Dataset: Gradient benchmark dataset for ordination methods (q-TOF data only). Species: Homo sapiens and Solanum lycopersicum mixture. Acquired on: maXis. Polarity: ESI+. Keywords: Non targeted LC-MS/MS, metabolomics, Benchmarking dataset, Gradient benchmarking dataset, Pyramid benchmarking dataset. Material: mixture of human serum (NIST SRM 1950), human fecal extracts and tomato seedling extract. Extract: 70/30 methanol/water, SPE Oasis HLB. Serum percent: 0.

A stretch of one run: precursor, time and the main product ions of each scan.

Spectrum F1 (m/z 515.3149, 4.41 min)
• 95.086 — 30.0
• 107.084 — 20.0
• 109.101 — 28.9
• 119.085 — 31.8
• 121.100 — 20.1
• 123.113 — 21.9
• 131.085 — 19.6
• 133.100 — 38.8
• 135.119 — 50.5
• 149.131 — 33.9
• 161.130 — 17.8
• 173.134 — 44.0
• 185.098 — 16.5
• 197.132 — 18.9
• 218.088 — 19.5
• 261.221 — 100.0
• 262.226 — 20.6
• 335.259 — 20.6
• 351.249 — 24.4
• 445.232 — 21.9
• 497.321 — 35.3
• 513.351 — 26.9

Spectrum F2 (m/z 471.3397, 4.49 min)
• 95.083 — 15.6
• 109.103 — 11.2
• 119.082 — 14.8
• 133.099 — 15.9
• 135.116 — 14.1
• 145.100 — 28.0
• 147.118 — 12.5
• 159.115 — 18.1
• 161.132 — 18.0
• 173.132 — 20.3
• 175.146 — 17.7
• 177.165 — 20.0
• 187.147 — 36.0
• 189.164 — 28.3
• 196.060 — 13.2
• 201.163 — 100.0
• 203.176 — 18.7
• 205.157 — 57.4
• 219.177 — 12.3
• 223.168 — 11.1
• 308.256 — 16.4
• 407.330 — 15.2

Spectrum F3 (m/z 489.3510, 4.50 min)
• 105.069 — 15.7
• 119.085 — 14.1
• 121.098 — 10.1
• 133.101 — 9.7
• 135.115 — 13.3
• 145.102 — 17.7
• 147.116 — 59.6
• 159.116 — 16.4
• 175.145 — 11.0
• 177.165 — 23.5
• 187.149 — 46.0
• 188.151 — 13.4
• 189.165 — 22.8
• 196.059 — 34.0
• 201.164 — 100.0
• 202.167 — 9.9
• 205.158 — 71.1
• 207.170 — 10.4
• 219.174 — 20.8
• 407.340 — 17.3
• 425.340 — 16.0
• 472.311 — 18.9

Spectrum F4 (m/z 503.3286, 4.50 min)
• 109.098 — 12.3
• 119.084 — 10.4
• 121.065 — 9.8
• 133.099 — 21.8
• 135.117 — 11.0
• 161.135 — 11.0
• 163.148 — 16.7
• 173.136 — 20.8
• 175.149 — 16.9
• 177.160 — 13.4
• 187.150 — 11.0
• 189.128 — 19.6
• 189.163 — 26.6
• 191.143 — 18.4
• 199.148 — 13.2
• 201.163 — 15.2
• 203.179 — 100.0
• 204.185 — 19.1
• 207.137 — 12.5
• 219.132 — 10.5
• 439.323 — 11.6
• 501.349 — 35.9

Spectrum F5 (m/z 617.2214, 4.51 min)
• 255.093 — 6.4
• 256.154 — 7.2
• 264.972 — 17.9
• 282.978 — 38.9
• 283.021 — 23.6
• 300.990 — 29.1
• 317.179 — 24.5
• 318.185 — 9.0
• 331.951 — 6.0
• 335.189 — 13.9
• 337.272 — 13.1
• 391.211 — 9.8
• 393.974 — 9.6
• 415.983 — 7.8
• 455.986 — 8.4
• 475.984 — 6.4
• 477.989 — 15.5
• 527.303 — 9.3
• 540.009 — 36.8
• 558.019 — 18.3
• 599.216 — 11.6
• 617.230 — 100.0

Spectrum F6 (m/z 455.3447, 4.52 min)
• 107.084 — 15.9
• 109.100 — 11.0
• 119.084 — 16.7
• 121.100 — 10.5
• 133.101 — 12.1
• 137.132 — 7.9
• 145.099 — 12.8
• 147.118 — 9.7
• 149.131 — 8.3
• 155.009 — 7.8
• 161.135 — 19.3
• 175.145 — 9.9
• 177.164 — 13.8
• 187.143 — 14.1
• 189.163 — 22.5
• 191.179 — 24.0
• 201.163 — 24.4
• 203.178 — 19.3
• 205.157 — 14.5
• 219.172 — 10.1
• 285.243 — 100.0
• 286.244 — 15.1

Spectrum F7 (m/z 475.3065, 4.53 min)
• 110.073 — 9.3
• 119.084 — 7.9
• 121.036 — 15.6
• 121.102 — 9.9
• 133.101 — 9.8
• 139.049 — 100.0
• 140.046 — 8.9
• 149.092 — 7.8
• 159.116 — 8.9
• 161.132 — 17.5
• 165.088 — 18.5
• 177.162 — 19.7
• 178.050 — 10.0
• 178.168 — 8.3
• 187.147 — 17.0
• 189.163 — 7.9
• 203.178 — 11.1
• 215.185 — 12.0
• 219.141 — 12.6
• 233.153 — 11.1
• 473.249 — 7.8
• 473.329 — 14.2

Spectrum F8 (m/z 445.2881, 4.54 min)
• 109.063 — 17.6
• 121.064 — 21.8
• 145.101 — 14.5
• 165.128 — 22.7
• 173.096 — 28.4
• 181.122 — 19.6
• 183.118 — 18.9
• 185.131 — 19.2
• 197.132 — 14.5
• 203.143 — 18.5
• 227.143 — 24.2
• 245.154 — 20.4
• 265.160 — 20.1
• 283.169 — 19.7
• 301.181 — 28.1
• 311.201 — 19.0
• 331.227 — 23.3
• 391.263 — 20.3
• 409.273 — 53.9
• 410.279 — 21.0
• 427.285 — 100.0
• 428.285 — 30.6

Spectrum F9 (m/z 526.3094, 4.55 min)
• 145.101 — 32.2
• 147.116 — 8.5
• 149.132 — 14.8
• 159.116 — 4.9
• 161.130 — 5.6
• 199.148 — 13.7
• 201.164 — 12.1
• 213.163 — 9.1
• 215.180 — 13.4
• 227.143 — 5.5
• 227.179 — 7.3
• 245.153 — 8.7
• 247.168 — 4.8
• 259.169 — 5.3
• 309.257 — 100.0
• 310.262 — 21.6
• 319.242 — 8.2
• 337.252 — 20.4
• 338.257 — 7.3
• 355.263 — 39.2
• 356.268 — 11.4
• 373.276 — 9.2

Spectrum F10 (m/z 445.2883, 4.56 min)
• 109.063 — 18.6
• 121.064 — 18.4
• 161.095 — 18.0
• 165.126 — 24.5
• 173.096 — 26.7
• 181.121 — 21.1
• 183.117 — 17.5
• 183.135 — 15.4
• 185.132 — 19.2
• 227.142 — 31.2
• 245.153 — 21.1
• 265.159 — 27.2
• 283.170 — 21.8
• 301.180 — 27.9
• 311.200 — 24.4
• 313.217 — 17.0
• 331.226 — 28.0
• 391.263 — 20.8
• 409.274 — 53.4
• 410.278 — 16.8
• 427.285 — 100.0
• 428.288 — 28.3

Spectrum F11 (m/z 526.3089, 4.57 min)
• 133.099 — 5.7
• 145.100 — 34.2
• 147.116 — 7.4
• 149.132 — 14.7
• 159.117 — 7.8
• 161.132 — 7.8
• 185.133 — 6.1
• 199.149 — 14.6
• 201.163 — 11.5
• 213.164 — 11.1
• 215.178 — 12.1
• 227.179 — 8.6
• 245.155 — 9.3
• 309.257 — 100.0
• 310.260 — 29.5
• 319.241 — 11.8
• 327.269 — 6.3
• 337.252 — 26.3
• 338.255 — 7.3
• 355.263 — 35.0
• 356.267 — 10.7
• 373.273 — 8.1

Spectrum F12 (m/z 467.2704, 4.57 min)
• 104.105 — 9.5
• 107.083 — 8.9
• 149.064 — 5.6
• 151.074 — 11.1
• 165.088 — 7.5
• 168.070 — 5.6
• 179.075 — 6.3
• 184.027 — 6.6
• 184.072 — 100.0
• 185.078 — 9.0
• 185.135 — 5.7
• 191.101 — 8.6
• 196.061 — 7.9
• 202.109 — 8.7
• 205.122 — 6.6
• 207.136 — 9.3
• 227.139 — 6.4
• 249.104 — 5.6
• 258.108 — 8.1
• 350.310 — 17.7
• 430.284 — 8.7
• 467.274 — 41.4

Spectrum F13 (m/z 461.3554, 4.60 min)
• 131.083 — 8.0
• 135.077 — 8.8
• 137.095 — 10.6
• 137.126 — 5.4
• 149.095 — 9.6
• 149.129 — 5.6
• 165.091 — 100.0
• 171.115 — 6.0
• 175.008 — 5.0
• 175.091 — 5.1
• 177.164 — 16.8
• 187.146 — 6.8
• 201.161 — 6.1
• 203.182 — 6.6
• 205.118 — 7.6
• 271.201 — 5.3
• 282.280 — 5.6
• 287.197 — 7.4
• 301.146 — 7.1
• 340.228 — 5.5
• 350.762 — 5.1
• 426.319 — 6.1

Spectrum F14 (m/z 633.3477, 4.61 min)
• 85.026 — 12.7
• 93.069 — 7.5
• 105.068 — 8.9
• 117.069 — 8.6
• 121.102 — 7.7
• 130.085 — 16.7
• 131.085 — 9.3
• 144.100 — 19.7
• 145.103 — 7.2
• 153.040 — 4.8
• 173.136 — 5.0
• 183.066 — 8.7
• 183.120 — 5.0
• 185.130 — 5.1
• 187.142 — 5.2
• 274.115 — 6.6
• 275.134 — 6.0
• 411.258 — 4.8
• 412.250 — 4.8
• 472.338 — 5.6
• 504.317 — 5.0
• 633.356 — 100.0

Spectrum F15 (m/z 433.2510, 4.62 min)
• 93.068 — 8.9
• 97.065 — 9.5
• 105.070 — 11.9
• 109.100 — 10.9
• 119.082 — 12.4
• 121.099 — 14.8
• 133.099 — 9.2
• 145.099 — 13.6
• 147.043 — 35.2
• 149.133 — 12.9
• 159.114 — 14.6
• 161.133 — 11.5
• 171.117 — 9.6
• 211.146 — 8.6
• 215.182 — 8.4
• 293.139 — 8.4
• 319.201 — 10.1
• 331.226 — 47.5
• 332.230 — 10.9
• 357.242 — 10.4
• 357.275 — 8.4
• 433.257 — 100.0

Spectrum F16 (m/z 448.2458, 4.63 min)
• 116.070 — 19.7
• 119.084 — 23.4
• 131.083 — 19.2
• 132.011 — 100.0
• 133.099 — 19.7
• 137.061 — 14.4
• 143.086 — 19.4
• 145.100 — 17.9
• 146.027 — 17.1
• 157.099 — 16.1
• 159.116 — 30.7
• 171.116 — 16.3
• 173.135 — 22.1
• 175.145 — 15.6
• 189.165 — 31.6
• 213.161 — 17.5
• 287.200 — 32.0
• 342.225 — 14.5
• 388.230 — 20.8
• 402.250 — 27.1
• 413.303 — 50.8
• 414.310 — 21.9

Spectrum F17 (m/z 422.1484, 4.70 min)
• 201.081 — 3.5
• 242.108 — 6.0
• 255.115 — 3.3
• 256.125 — 9.7
• 257.132 — 3.4
• 270.140 — 100.0
• 271.144 — 21.9
• 282.140 — 3.6
• 284.156 — 27.8
• 285.157 — 4.5
• 328.148 — 5.1
• 342.163 — 10.2
• 343.165 — 3.0
• 344.176 — 10.8
• 345.178 — 4.5
• 422.154 — 42.1

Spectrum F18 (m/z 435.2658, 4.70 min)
• 91.053 — 5.7
• 113.053 — 4.2
• 131.084 — 3.5
• 136.118 — 3.6
• 161.132 — 3.5
• 162.018 — 3.9
• 165.086 — 3.6
• 173.135 — 4.2
• 181.031 — 3.6
• 201.165 — 3.5
• 239.185 — 3.7
• 295.160 — 5.9
• 318.285 — 4.8
• 331.219 — 5.9
• 333.245 — 5.7
• 334.244 — 4.1
• 357.240 — 3.9
• 375.253 — 22.6
• 376.251 — 6.6
• 391.239 — 4.1
• 433.257 — 14.9
• 435.271 — 100.0

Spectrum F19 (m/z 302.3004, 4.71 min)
• 102.091 — 31.8
• 131.078 — 23.8
• 133.105 — 16.9
• 189.092 — 27.5
• 258.279 — 47.9
• 284.292 — 100.0

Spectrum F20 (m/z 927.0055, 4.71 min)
• 143.116 — 11.9
• 171.109 — 19.0
• 187.108 — 90.8
• 188.110 — 13.1
• 209.096 — 9.9
• 274.088 — 11.0
• 343.144 — 14.8
• 359.235 — 10.4
• 371.140 — 70.2
• 384.224 — 14.3
• 398.236 — 11.0
• 439.205 — 9.8
• 456.229 — 18.8
• 457.224 — 10.6
• 484.222 — 100.0
• 485.225 — 23.7
• 486.221 — 13.8
• 583.299 — 35.5
• 584.300 — 21.7
• 612.364 — 14.5
• 670.328 — 15.4
• 812.399 — 12.7

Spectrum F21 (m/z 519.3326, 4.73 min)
• 103.038 — 6.6
• 104.105 — 6.8
• 109.100 — 9.5
• 124.995 — 7.3
• 141.064 — 100.0
• 142.067 — 8.5
• 149.134 — 6.0
• 184.004 — 7.9
• 184.074 — 50.0
• 185.078 — 6.8
• 202.017 — 15.1
• 220.032 — 7.2
• 252.270 — 29.2
• 264.270 — 96.8
• 265.271 — 11.3
• 282.282 — 9.6
• 337.274 — 41.4
• 417.313 — 22.4
• 418.314 — 7.2
• 459.314 — 8.3
• 517.355 — 15.2
• 517.381 — 16.2

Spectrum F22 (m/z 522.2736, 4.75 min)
• 93.068 — 8.9
• 98.983 — 6.7
• 109.099 — 13.3
• 119.077 — 4.7
• 133.096 — 6.2
• 141.065 — 59.7
• 142.071 — 5.1
• 165.091 — 11.7
• 173.018 — 8.7
• 175.148 — 10.4
• 184.009 — 5.7
• 245.225 — 6.1
• 263.240 — 4.7
• 264.270 — 16.6
• 265.270 — 14.3
• 337.272 — 100.0
• 338.278 — 32.2
• 350.276 — 7.5
• 417.311 — 5.2
• 505.253 — 4.7
• 519.343 — 10.6
• 520.344 — 10.0

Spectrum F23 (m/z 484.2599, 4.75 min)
• 88.036 — 5.0
• 98.980 — 11.8
• 123.040 — 5.9
• 135.116 — 5.2
• 149.094 — 7.0
• 151.105 — 6.9
• 152.069 — 10.1
• 155.008 — 16.0
• 163.151 — 7.5
• 164.066 — 5.1
• 173.021 — 9.0
• 173.137 — 5.1
• 189.134 — 5.9
• 225.212 — 9.0
• 251.172 — 5.1
• 278.283 — 5.4
• 299.054 — 7.1
• 299.258 — 100.0
• 300.262 — 36.1
• 311.260 — 5.1
• 312.256 — 11.7
• 369.189 — 6.6

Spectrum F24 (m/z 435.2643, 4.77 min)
• 91.056 — 2.1
• 93.068 — 2.0
• 105.069 — 1.6
• 121.098 — 1.8
• 135.116 — 1.5
• 137.058 — 1.8
• 147.116 — 1.5
• 159.119 — 1.9
• 161.132 — 1.6
• 175.075 — 1.6
• 195.145 — 1.6
• 295.151 — 13.7
• 309.170 — 2.6
• 321.174 — 2.6
• 333.241 — 24.2
• 334.236 — 2.9
• 357.244 — 5.6
• 358.245 — 2.3
• 375.251 — 8.7
• 376.252 — 2.1
• 377.268 — 1.7
• 435.271 — 100.0

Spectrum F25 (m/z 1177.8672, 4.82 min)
• 339.268 — 6.2
• 357.278 — 100.0
• 358.282 — 24.9
• 375.289 — 15.6
• 376.292 — 3.7
• 785.592 — 7.1
• 786.595 — 3.8

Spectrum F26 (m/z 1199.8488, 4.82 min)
• 415.282 — 100.0
• 416.285 — 24.1
• 417.289 — 3.4
• 433.292 — 5.2
• 807.574 — 10.0
• 808.579 — 4.5

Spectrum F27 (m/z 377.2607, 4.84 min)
• 105.068 — 45.3
• 107.084 — 41.2
• 109.099 — 47.4
• 119.085 — 39.7
• 121.100 — 57.0
• 133.101 — 42.8
• 135.116 — 59.5
• 145.100 — 33.4
• 147.116 — 56.5
• 149.131 — 49.0
• 159.117 — 35.4
• 161.131 — 67.8
• 175.147 — 41.2
• 187.147 — 35.7
• 195.137 — 27.2
• 201.162 — 29.4
• 215.179 — 64.6
• 243.209 — 25.0
• 247.168 — 28.2
• 357.279 — 100.0
• 358.277 — 25.8
• 377.266 — 55.1

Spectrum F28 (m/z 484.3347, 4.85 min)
• 110.059 — 34.4
• 133.099 — 24.6
• 135.115 — 36.9
• 147.117 — 24.8
• 177.128 — 24.2
• 187.145 — 19.2
• 192.102 — 77.3
• 199.146 — 19.4
• 201.164 — 38.0
• 203.143 — 26.9
• 211.150 — 23.5
• 213.163 — 22.3
• 215.180 — 49.9
• 229.160 — 23.8
• 229.194 — 25.7
• 231.175 — 29.4
• 257.190 — 17.8
• 321.257 — 37.5
• 339.268 — 100.0
• 340.272 — 31.0
• 448.321 — 92.1
• 449.324 — 42.4

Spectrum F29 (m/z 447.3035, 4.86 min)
• 133.099 — 26.3
• 135.114 — 13.1
• 145.101 — 22.1
• 147.116 — 13.8
• 159.116 — 15.0
• 173.132 — 29.2
• 185.131 — 17.2
• 187.147 — 32.3
• 197.131 — 14.5
• 203.142 — 14.0
• 215.140 — 16.6
• 241.193 — 15.4
• 279.210 — 24.7
• 297.221 — 39.9
• 315.232 — 100.0
• 316.235 — 23.4
• 333.242 — 13.9
• 411.289 — 69.2
• 412.291 — 14.2
• 429.299 — 61.6
• 430.301 — 17.4
• 447.308 — 22.7

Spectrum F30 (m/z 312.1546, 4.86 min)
• 103.053 — 9.3
• 112.074 — 6.7
• 115.053 — 5.1
• 131.048 — 12.4
• 138.091 — 6.0
• 141.069 — 74.8
• 142.072 — 10.5
• 159.043 — 4.0
• 169.064 — 100.0
• 170.068 — 11.7
• 197.060 — 28.3
• 199.074 — 29.2
• 200.080 — 3.2
• 227.070 — 41.4
• 228.073 — 6.5
